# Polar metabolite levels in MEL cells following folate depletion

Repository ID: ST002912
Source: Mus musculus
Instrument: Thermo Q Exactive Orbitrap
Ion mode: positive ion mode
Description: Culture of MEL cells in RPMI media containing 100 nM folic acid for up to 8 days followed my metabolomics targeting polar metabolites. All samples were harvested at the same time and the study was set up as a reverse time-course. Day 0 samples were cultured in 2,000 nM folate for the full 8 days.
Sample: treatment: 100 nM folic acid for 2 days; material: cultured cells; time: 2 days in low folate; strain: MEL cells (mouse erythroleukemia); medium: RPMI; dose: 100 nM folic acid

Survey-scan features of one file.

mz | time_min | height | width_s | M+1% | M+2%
240.180 | 2.32 | 2.7e6 | 16 | 12 | -
212.149 | 2.32 | 1.4e6 | 16 | - | -
114.091 | 2.42 | 1.9e6 | 13 | 8 | -
332.331 | 2.49 | 3.2e6 | 44 | - | -
226.084 | 2.54 | 1.5e6 | 12 | 8 | -
181.026 | 2.54 | 1.1e6 | 12 | - | -
151.096 | 2.69 | 8.1e6 | 16 | 7 | -
168.123 | 2.69 | 3.0e6 | 15 | 7 | -
170.045 | 2.71 | 2.3e6 | 19 | 8 | -
196.154 | 2.71 | 1.5e6 | 13 | 11 | -
251.123 | 2.73 | 4.6e6 | 18 | 10 | -
188.055 | 2.73 | 2.2e6 | 20 | 8 | -
115.123 | 2.73 | 1.2e6 | 42 | - | -
298.096 | 2.76 | 4.2e6 | 16 | 12 | 5
130.086 | 2.83 | 4.4e6 | 19 | 6 | -
74.096 | 2.83 | 2.3e6 | 20 | - | -
280.175 | 2.86 | 1.6e6 | 41 | 14 | -
202.180 | 2.90 | 2.5e6 | 25 | 12 | -
187.054 | 3.03 | 6.3e6 | 20 | - | -
123.055 | 3.05 | 4.8e7 | 10 | 7 | -
124.087 | 3.07 | 9.7e5 | 6 | - | -
170.092 | 3.15 | 4.7e6 | 15 | 7 | 1
268.175 | 3.15 | 8.7e5 | 13 | 14 | -
355.063 | 3.15 | 3.5e6 | 14 | 22 | 3
239.175 | 3.27 | 3.3e6 | 22 | 14 | -
232.154 | 3.66 | 2.7e6 | 23 | 14 | -
170.081 | 3.68 | 3.6e7 | 10 | 9 | -
152.071 | 3.68 | 1.9e6 | 15 | 9 | -
118.123 | 3.68 | 1.7e6 | 18 | 6 | -
271.074 | 3.78 | 1.3e6 | 24 | - | -
168.066 | 3.81 | 2.1e6 | 16 | 9 | -
150.112 | 3.86 | 2.1e6 | 22 | 7 | -
338.341 | 4.27 | 1.6e6 | 207 | - | -
220.118 | 4.44 | 1.9e7 | 46 | - | -
134.027 | 4.44 | 1.2e6 | 29 | 5 | 8
136.062 | 4.44 | 8.8e5 | 90 | 7 | -
221.121 | 4.49 | 1.9e6 | 45 | 11 | -
245.095 | 4.59 | 2.9e6 | 41 | - | -
281.099 | 4.61 | 1.1e6 | 20 | 11 | -
166.072 | 4.61 | 9.3e5 | 25 | - | -
290.153 | 4.61 | 8.9e5 | 39 | 14 | -
233.163 | 4.66 | 1.7e6 | 13 | - | -
117.085 | 4.68 | 2.2e7 | 17 | 4 | -
241.154 | 4.71 | 3.3e6 | 26 | 14 | -
129.105 | 4.71 | 2.5e6 | 6 | - | -
115.123 | 4.71 | 1.3e6 | 98 | - | -
215.139 | 4.73 | 2.1e6 | 30 | 13 | -
383.399 | 4.75 | 1.0e6 | 70 | 25 | -
115.123 | 4.80 | 1.2e6 | 6 | - | -
143.081 | 4.83 | 1.0e6 | 7 | - | -
166.086 | 4.88 | 3.3e7 | 17 | 10 | -
172.106 | 4.88 | 3.3e6 | 17 | 3 | 4
120.081 | 4.90 | 9.2e6 | 17 | 9 | -
129.105 | 4.90 | 9.0e6 | 14 | - | -
126.101 | 4.90 | 8.3e5 | 13 | - | -
176.113 | 4.92 | 4.1e7 | 19 | - | -
175.110 | 4.92 | 3.3e6 | 19 | - | -
143.081 | 4.92 | 1.3e6 | 12 | 8 | -
115.123 | 4.95 | 1.3e6 | 41 | - | -
139.098 | 5.14 | 1.0e6 | 22 | 7 | -
112.051 | 5.29 | 1.5e6 | 19 | 6 | -
142.063 | 5.29 | 1.3e6 | 20 | - | -
132.102 | 5.38 | 1.8e7 | 6 | - | -
162.076 | 5.48 | 2.5e6 | 6 | - | -
132.102 | 5.55 | 5.1e7 | 16 | 6 | -
139.119 | 5.55 | 2.3e7 | 19 | - | -
86.096 | 5.55 | 9.4e6 | 16 | 6 | -
162.076 | 5.55 | 8.2e6 | 4 | - | -
74.096 | 5.55 | 2.1e6 | 175 | - | -
171.113 | 5.55 | 2.0e6 | 399 | - | -
115.123 | 5.55 | 1.6e6 | 10 | - | -
92.110 | 5.55 | 1.6e6 | 16 | - | -
88.076 | 5.55 | 1.1e6 | 251 | - | -
138.116 | 5.55 | 1.0e6 | 16 | - | -
259.103 | 5.62 | 3.2e6 | 17 | 9 | 1
111.092 | 5.70 | 9.4e5 | 9 | - | -
216.098 | 5.74 | 5.1e6 | 17 | 8 | -
130.050 | 5.74 | 2.4e6 | 9 | - | -
116.071 | 5.74 | 1.5e6 | 9 | - | -
182.165 | 5.74 | 8.7e5 | 351 | - | -
111.092 | 5.77 | 9.2e5 | 6 | - | -
204.123 | 5.79 | 3.1e6 | 20 | 10 | -
112.051 | 5.79 | 2.5e6 | 7 | - | -
162.076 | 5.81 | 6.1e7 | 11 | 7 | -
130.159 | 5.89 | 2.0e6 | 36 | 8 | -
116.071 | 5.89 | 1.9e6 | 9 | - | -
130.050 | 5.91 | 3.5e6 | 6 | - | -
112.051 | 5.93 | 5.0e6 | 9 | - | -
115.123 | 5.93 | 1.4e6 | 11 | - | -
162.076 | 5.96 | 8.4e7 | 9 | 7 | 1
127.061 | 5.96 | 1.1e7 | 19 | 4 | -
145.050 | 5.96 | 2.4e6 | 29 | 7 | -
116.071 | 5.96 | 2.4e6 | 10 | - | -
86.096 | 5.98 | 9.2e6 | 20 | 5 | -
133.105 | 5.98 | 3.1e6 | 10 | 2 | -
74.096 | 5.98 | 2.0e6 | 10 | 7 | -
162.076 | 6.03 | 7.6e7 | 6 | - | -
150.058 | 6.10 | 2.6e6 | 6 | - | -
115.123 | 6.10 | 1.3e6 | 4 | - | -
156.072 | 6.12 | 2.4e6 | 6 | - | -
133.105 | 6.17 | 1.7e6 | 7 | - | -
111.092 | 6.20 | 9.6e5 | 33 | - | -
199.181 | 6.22 | 1.5e6 | 23 | 14 | -
138.049 | 6.29 | 1.7e6 | 9 | - | -
185.165 | 6.32 | 1.6e6 | 24 | - | -
188.071 | 6.34 | 2.2e6 | 22 | 11 | -
205.097 | 6.36 | 4.4e6 | 22 | 11 | -
192.050 | 6.36 | 1.1e6 | 36 | - | -
216.134 | 6.39 | 1.4e6 | 22 | - | -
133.032 | 6.41 | 1.2e6 | 23 | - | -
150.058 | 6.46 | 1.6e7 | 23 | 5 | -
156.072 | 6.46 | 1.3e7 | 23 | - | -
138.049 | 6.46 | 2.2e6 | 17 | - | -
282.119 | 6.51 | 1.1e6 | 17 | - | -
267.155 | 6.60 | 6.2e6 | 17 | 11 | -
204.087 | 6.60 | 6.1e6 | 20 | 8 | -
222.097 | 6.60 | 4.7e6 | 19 | 8 | -
244.079 | 6.60 | 1.9e6 | 19 | 9 | -
186.076 | 6.60 | 1.8e6 | 19 | 8 | -
224.113 | 6.70 | 1.9e6 | 17 | 9 | -
152.057 | 6.77 | 2.0e6 | 7 | - | -
152.057 | 6.92 | 2.6e6 | 10 | 5 | -
115.123 | 6.92 | 1.7e6 | 91 | 8 | -
74.096 | 7.05 | 2.8e6 | 152 | - | -
159.149 | 7.05 | 1.2e6 | 333 | - | -
165.051 | 7.09 | 1.9e6 | 33 | 5 | 14
219.097 | 7.09 | 1.4e6 | 13 | 10 | -
124.024 | 7.09 | 8.3e5 | 34 | 6 | 16
205.118 | 7.21 | 3.7e6 | 9 | - | -
130.050 | 7.21 | 3.0e6 | 7 | - | -
189.087 | 7.21 | 2.8e6 | 9 | 7 | -
205.082 | 7.21 | 2.6e6 | 9 | - | -
139.050 | 7.21 | 2.0e6 | 9 | - | -
257.186 | 7.21 | 1.4e6 | 10 | 14 | -
352.123 | 7.23 | 3.5e6 | 7 | 13 | 3
187.108 | 7.25 | 3.8e6 | 9 | 7 | -
194.048 | 7.25 | 2.0e6 | 11 | - | -
165.066 | 7.25 | 1.9e6 | 9 | - | -
184.181 | 7.25 | 1.9e6 | 237 | - | -
190.107 | 7.25 | 1.4e6 | 11 | - | -
122.084 | 7.29 | 1.3e7 | 7 | - | -
118.086 | 7.29 | 1.2e7 | 16 | 6 | -
124.100 | 7.29 | 7.9e6 | 11 | - | -
166.072 | 7.29 | 2.3e6 | 21 | 7 | -
139.123 | 7.29 | 2.2e6 | 380 | - | -
72.081 | 7.29 | 1.1e6 | 16 | 7 | -
77.091 | 7.29 | 9.4e5 | 11 | - | -
240.109 | 7.32 | 1.8e6 | 18 | - | -
157.134 | 7.32 | 1.2e6 | 333 | - | -
111.092 | 7.32 | 1.2e6 | 130 | - | -
242.125 | 7.32 | 9.5e5 | 16 | - | -
210.196 | 7.32 | 9.1e5 | 53 | - | -
116.066 | 7.40 | 4.8e6 | 11 | - | -
117.068 | 7.40 | 2.5e6 | 11 | 10 | -
116.104 | 7.40 | 1.4e6 | 14 | - | -
241.117 | 7.40 | 8.9e5 | 21 | - | -
116.071 | 7.44 | 7.1e8 | 18 | 0 | 1
122.084 | 7.44 | 4.6e7 | 14 | - | -
117.074 | 7.44 | 4.5e7 | 18 | 2 | -
70.065 | 7.44 | 1.4e7 | 18 | 6 | -
231.134 | 7.44 | 2.1e6 | 18 | 10 | -
337.160 | 7.44 | 1.5e6 | 22 | - | -
75.076 | 7.44 | 1.0e6 | 16 | - | -
327.158 | 7.44 | 8.8e5 | 22 | 17 | -
116.067 | 7.48 | 6.5e6 | 7 | - | -
116.067 | 7.48 | 5.0e6 | 16 | - | -
241.154 | 7.48 | 4.5e6 | 21 | 14 | -
116.037 | 7.48 | 1.8e6 | 14 | - | -
121.081 | 7.48 | 1.6e6 | 21 | - | -
116.112 | 7.48 | 1.2e6 | 14 | - | -
786.163 | 7.48 | 9.9e5 | 14 | 36 | -
117.076 | 7.48 | 9.9e5 | 18 | - | -
138.053 | 7.48 | 8.7e5 | 16 | - | -
116.076 | 7.51 | 4.7e6 | 14 | 15 | 81
116.065 | 7.51 | 1.8e6 | 21 | - | -
116.077 | 7.51 | 1.2e6 | 21 | - | -
116.079 | 7.51 | 1.1e6 | 11 | - | -
189.123 | 7.51 | 8.6e5 | 14 | - | -
152.047 | 7.59 | 1.3e6 | 228 | - | -
88.076 | 7.63 | 8.4e5 | 39 | - | -
182.081 | 7.67 | 3.6e7 | 16 | 10 | -
192.108 | 7.67 | 1.6e7 | 16 | - | -
165.055 | 7.67 | 5.5e6 | 16 | 11 | -
136.076 | 7.67 | 3.4e6 | 14 | 10 | -
188.101 | 7.67 | 1.2e6 | 16 | - | -
123.044 | 7.67 | 1.1e6 | 16 | 8 | -
206.102 | 7.70 | 6.1e6 | 16 | 7 | -
174.085 | 7.70 | 2.0e6 | 16 | - | -
145.100 | 7.70 | 1.4e6 | 16 | - | -
191.105 | 7.70 | 1.1e6 | 16 | - | -
162.112 | 7.86 | 1.3e7 | 9 | 8 | -
810.132 | 7.93 | 2.3e6 | 16 | 31 | 10
385.129 | 8.03 | 9.1e5 | 14 | 14 | 6
264.107 | 8.05 | 3.1e6 | 14 | 11 | 1
173.092 | 8.20 | 5.0e6 | 14 | 8 | -
244.129 | 8.20 | 9.9e5 | 16 | 10 | -
166.053 | 8.24 | 1.9e6 | 14 | 6 | 5
306.129 | 8.32 | 6.5e6 | 15 | 10 | 2
279.118 | 8.36 | 5.6e6 | 13 | 11 | 2
344.091 | 8.40 | 3.6e6 | 10 | 13 | 4
213.016 | 8.40 | 3.1e6 | 14 | 6 | -
230.042 | 8.40 | 1.1e6 | 14 | - | -
269.039 | 8.42 | 1.8e6 | 10 | 7 | 3
247.057 | 8.44 | 1.7e7 | 12 | 7 | 2
292.115 | 8.44 | 1.6e6 | 8 | 8 | -
254.069 | 8.51 | 1.4e7 | 18 | 9 | 4
390.114 | 8.51 | 5.3e6 | 17 | 15 | 3
247.140 | 8.55 | 6.1e6 | 14 | 10 | -
201.016 | 8.55 | 2.5e6 | 14 | 4 | -
383.399 | 8.57 | 1.2e6 | 13 | 24 | 4
237.108 | 8.59 | 6.4e6 | 11 | 10 | -
238.092 | 8.59 | 3.1e6 | 11 | 8 | -
255.118 | 8.59 | 2.5e6 | 9 | 9 | -
253.103 | 8.59 | 1.6e6 | 9 | 9 | -
212.095 | 8.63 | 1.9e7 | 25 | 8 | 5
265.103 | 8.63 | 1.5e6 | 11 | 9 | -
209.077 | 8.63 | 1.5e6 | 18 | 7 | -
208.045 | 8.66 | 9.3e5 | 16 | - | -
192.050 | 8.70 | 7.1e6 | 18 | 8 | 1
225.072 | 8.70 | 1.4e6 | 21 | 8 | -
330.102 | 8.70 | 1.1e6 | 13 | 9 | -
274.092 | 8.72 | 1.9e6 | 11 | 14 | -
174.040 | 8.74 | 9.6e6 | 18 | 7 | -
210.061 | 8.74 | 8.7e6 | 14 | - | -
302.070 | 8.74 | 2.8e6 | 11 | 5 | 2
338.050 | 8.74 | 2.7e6 | 15 | - | -
276.191 | 8.74 | 2.0e6 | 15 | 13 | -
719.057 | 8.74 | 1.5e6 | 16 | - | -
146.045 | 8.74 | 1.3e6 | 14 | 5 | -
285.047 | 8.74 | 1.1e6 | 14 | - | -
177.043 | 8.74 | 1.1e6 | 16 | - | -
342.044 | 8.74 | 1.0e6 | 14 | - | -
179.041 | 8.74 | 9.6e5 | 16 | - | -
190.035 | 8.74 | 8.6e5 | 16 | - | -
340.047 | 8.76 | 2.0e6 | 15 | - | -
336.053 | 8.76 | 1.4e6 | 14 | - | -
198.097 | 8.78 | 2.2e7 | 11 | 6 | 1
713.066 | 8.78 | 7.5e6 | 16 | - | -
711.069 | 8.78 | 6.3e6 | 16 | 8 | -
715.063 | 8.78 | 6.0e6 | 16 | 6 | 59
180.087 | 8.78 | 5.9e6 | 11 | 7 | -
709.072 | 8.78 | 3.4e6 | 16 | 6 | -
226.128 | 8.78 | 2.6e6 | 14 | 9 | -
338.341 | 8.78 | 2.0e6 | 17 | 25 | -
145.050 | 8.78 | 1.5e6 | 11 | - | -
232.043 | 8.78 | 1.5e6 | 18 | - | -
130.050 | 8.78 | 1.3e6 | 18 | - | -
448.050 | 8.78 | 8.6e5 | 12 | - | -
383.116 | 8.80 | 9.2e5 | 6 | - | -
120.065 | 8.82 | 1.8e7 | 14 | - | -
203.053 | 8.82 | 6.9e6 | 9 | - | -
440.061 | 8.82 | 4.1e6 | 6 | 13 | 15
380.112 | 8.82 | 3.1e6 | 14 | 17 | 8
102.055 | 8.82 | 1.7e6 | 14 | - | -
349.117 | 8.82 | 1.6e6 | 15 | 14 | -
310.112 | 8.82 | 1.4e6 | 14 | 7 | -
446.053 | 8.82 | 1.3e6 | 13 | - | -
444.056 | 8.82 | 9.9e5 | 13 | - | -
164.085 | 8.82 | 9.6e5 | 9 | - | -
439.064 | 8.82 | 8.6e5 | 7 | - | -
549.136 | 8.83 | 8.6e5 | 9 | - | -
156.077 | 8.85 | 3.9e7 | 16 | 6 | -
165.088 | 8.85 | 1.9e7 | 14 | - | -
441.162 | 8.85 | 1.6e7 | 11 | 20 | 3
446.159 | 8.85 | 1.3e7 | 8 | 17 | 2
146.165 | 8.85 | 3.6e6 | 27 | 9 | -
125.076 | 8.85 | 3.4e6 | 16 | - | -
445.162 | 8.85 | 3.0e6 | 9 | - | -
74.096 | 8.85 | 2.8e6 | 48 | - | -
258.128 | 8.85 | 2.3e6 | 16 | - | -
125.000 | 8.85 | 2.1e6 | 9 | - | -
258.001 | 8.85 | 2.0e6 | 12 | - | -
550.133 | 8.85 | 2.0e6 | 9 | - | -
184.073 | 8.85 | 1.8e6 | 18 | - | -
110.071 | 8.85 | 1.7e6 | 11 | - | -
458.122 | 8.85 | 1.4e6 | 7 | 13 | -
251.124 | 8.85 | 1.3e6 | 14 | - | -
118.079 | 8.85 | 1.2e6 | 16 | - | -
258.136 | 8.85 | 1.1e6 | 15 | - | -
74.060 | 8.85 | 9.0e5 | 14 | - | -
336.087 | 8.87 | 8.3e6 | 12 | 7 | 4
258.110 | 8.89 | 1.2e9 | 16 | 9 | 1
261.604 | 8.89 | 2.2e6 | 9 | - | -
666.132 | 8.89 | 1.4e6 | 16 | - | -
269.094 | 8.89 | 1.4e6 | 10 | 27 | -
523.198 | 8.89 | 1.2e6 | 10 | 30 | -
362.083 | 8.91 | 2.0e7 | 15 | 12 | 3
361.087 | 8.91 | 5.6e6 | 14 | - | -
284.106 | 8.93 | 1.1e7 | 14 | 9 | 2
262.102 | 8.93 | 8.0e6 | 11 | 19 | -
537.195 | 8.93 | 3.8e6 | 9 | 32 | -
104.107 | 8.93 | 3.2e6 | 18 | - | -
296.065 | 8.93 | 3.1e6 | 16 | 12 | -
283.109 | 8.93 | 2.8e6 | 14 | - | -
258.083 | 8.93 | 1.3e6 | 7 | - | -
261.117 | 8.93 | 1.3e6 | 16 | - | -
258.132 | 8.93 | 1.2e6 | 14 | - | -
768.121 | 8.93 | 1.2e6 | 16 | - | -
258.248 | 8.93 | 1.1e6 | 8 | - | -
258.140 | 8.93 | 1.0e6 | 8 | - | -
526.198 | 8.93 | 9.2e5 | 8 | 55 | -
98.984 | 8.93 | 8.4e5 | 11 | - | -
280.092 | 8.95 | 1.7e7 | 16 | 9 | 2
515.213 | 8.95 | 1.0e7 | 10 | 19 | 5
258.099 | 8.97 | 7.1e6 | 14 | - | -
258.124 | 8.97 | 5.8e6 | 16 | 9 | -
86.060 | 8.97 | 5.7e6 | 11 | 6 | -
259.107 | 8.97 | 3.6e6 | 17 | - | -
132.077 | 8.97 | 2.1e6 | 16 | - | -
258.220 | 8.97 | 1.8e6 | 10 | - | -
257.973 | 8.97 | 1.1e6 | 16 | - | -
132.060 | 8.97 | 9.1e5 | 9 | - | -
397.153 | 8.99 | 1.5e6 | 10 | - | -
132.066 | 9.00 | 1.7e8 | 16 | 6 | 1
114.055 | 9.00 | 3.2e6 | 16 | - | -
258.121 | 9.00 | 3.2e6 | 17 | 15 | -
258.079 | 9.00 | 8.7e5 | 14 | - | -
90.055 | 9.04 | 5.7e7 | 11 | 3 | 1
129.066 | 9.08 | 2.1e7 | 14 | 5 | -
94.062 | 9.08 | 1.4e6 | 14 | - | -
217.129 | 9.12 | 5.2e6 | 14 | 10 | -
203.053 | 9.12 | 1.6e6 | 14 | 8 | -
123.055 | 9.16 | 2.3e6 | 7 | - | -
376.128 | 9.16 | 1.9e6 | 13 | 14 | 5
348.070 | 9.19 | 1.0e7 | 13 | 10 | 2
329.145 | 9.19 | 2.4e6 | 15 | 15 | 4
237.108 | 9.23 | 8.7e5 | 16 | - | -
664.116 | 9.27 | 5.9e7 | 16 | 24 | 6
146.093 | 9.27 | 8.8e6 | 14 | 5 | 1
123.055 | 9.27 | 7.5e6 | 11 | 7 | -
332.561 | 9.27 | 4.2e6 | 11 | 21 | -
73.789 | 9.27 | 2.2e6 | 11 | - | -
686.098 | 9.27 | 1.6e6 | 14 | 20 | -
73.789 | 9.27 | 1.4e6 | 11 | - | -
542.068 | 9.27 | 8.3e5 | 10 | 10 | 2
169.058 | 9.31 | 1.6e6 | 16 | - | -
147.071 | 9.35 | 2.3e6 | 11 | - | -
348.140 | 9.35 | 2.3e6 | 15 | 16 | 1
73.790 | 9.35 | 1.9e6 | 9 | - | -
220.081 | 9.35 | 1.5e6 | 14 | - | -
130.045 | 9.35 | 9.9e5 | 9 | - | -
147.076 | 9.38 | 4.1e8 | 16 | 6 | 1
130.050 | 9.38 | 1.5e8 | 16 | 5 | -
104.107 | 9.38 | 2.1e7 | 25 | 6 | -
84.044 | 9.38 | 9.6e6 | 14 | 4 | -
148.073 | 9.38 | 3.2e6 | 14 | - | -
101.071 | 9.38 | 2.1e6 | 14 | - | -
250.047 | 9.42 | 1.4e6 | 13 | 7 | -
696.142 | 9.42 | 1.2e6 | 16 | 26 | -
130.054 | 9.42 | 1.1e6 | 14 | - | -
361.183 | 9.42 | 8.8e5 | 16 | 22 | -
144.982 | 9.42 | 8.3e5 | 32 | - | -
440.133 | 9.44 | 3.0e6 | 14 | 15 | -
420.107 | 9.46 | 3.0e6 | 13 | 20 | 5
567.050 | 9.46 | 1.5e6 | 25 | 25 | -
473.119 | 9.48 | 1.4e7 | 13 | 16 | 3
177.039 | 9.50 | 6.7e7 | 20 | 7 | 1
141.018 | 9.50 | 1.2e7 | 18 | - | -
87.055 | 9.50 | 9.8e6 | 9 | 3 | -
194.066 | 9.50 | 9.6e6 | 20 | 7 | -
129.018 | 9.50 | 3.4e6 | 14 | - | -
361.057 | 9.50 | 2.8e6 | 26 | 15 | -
551.073 | 9.50 | 2.1e6 | 20 | 31 | 13
95.013 | 9.50 | 1.5e6 | 20 | - | -
159.029 | 9.50 | 1.0e6 | 20 | - | -
133.061 | 9.53 | 1.8e8 | 14 | 4 | 1
116.034 | 9.53 | 1.3e7 | 14 | 4 | -
155.043 | 9.53 | 4.2e6 | 11 | 3 | -
251.069 | 9.53 | 3.2e6 | 9 | - | -
378.083 | 9.53 | 3.0e6 | 28 | - | -
493.110 | 9.53 | 2.5e6 | 11 | 17 | 4
391.018 | 9.53 | 1.5e6 | 27 | - | -
134.058 | 9.53 | 1.3e6 | 14 | - | -
74.024 | 9.53 | 1.2e6 | 14 | - | -
88.039 | 9.53 | 1.0e6 | 14 | - | -
360.060 | 9.53 | 8.7e5 | 24 | - | -
90.055 | 9.57 | 7.4e6 | 16 | - | -
364.056 | 9.57 | 1.0e6 | 9 | 24 | -
383.039 | 9.59 | 2.1e6 | 17 | - | -
372.044 | 9.59 | 1.7e6 | 19 | 8 | -
199.021 | 9.61 | 2.1e7 | 20 | 7 | 1
375.040 | 9.61 | 3.7e6 | 25 | - | -
375.053 | 9.61 | 2.8e6 | 17 | 13 | -
84.044 | 9.61 | 1.8e6 | 9 | - | -
104.071 | 9.61 | 1.8e6 | 20 | - | -
214.995 | 9.61 | 1.3e6 | 20 | - | -
284.028 | 9.61 | 8.3e5 | 19 | 19 | -
308.109 | 9.65 | 2.8e6 | 11 | - | -
308.106 | 9.65 | 2.1e6 | 11 | - | -
308.115 | 9.65 | 1.4e6 | 10 | - | -
308.091 | 9.68 | 5.8e8 | 11 | 11 | 4
311.095 | 9.68 | 9.0e6 | 11 | 8 | 5
179.048 | 9.68 | 3.4e6 | 14 | - | -
76.022 | 9.68 | 2.8e6 | 9 | - | -
252.071 | 9.68 | 1.6e6 | 7 | - | -
76.039 | 9.68 | 1.6e6 | 7 | - | -
233.059 | 9.68 | 1.4e6 | 14 | - | -
384.114 | 9.70 | 9.6e5 | 9 | 16 | -
399.144 | 9.72 | 2.0e7 | 16 | 14 | 4
106.050 | 9.72 | 1.6e7 | 9 | - | -
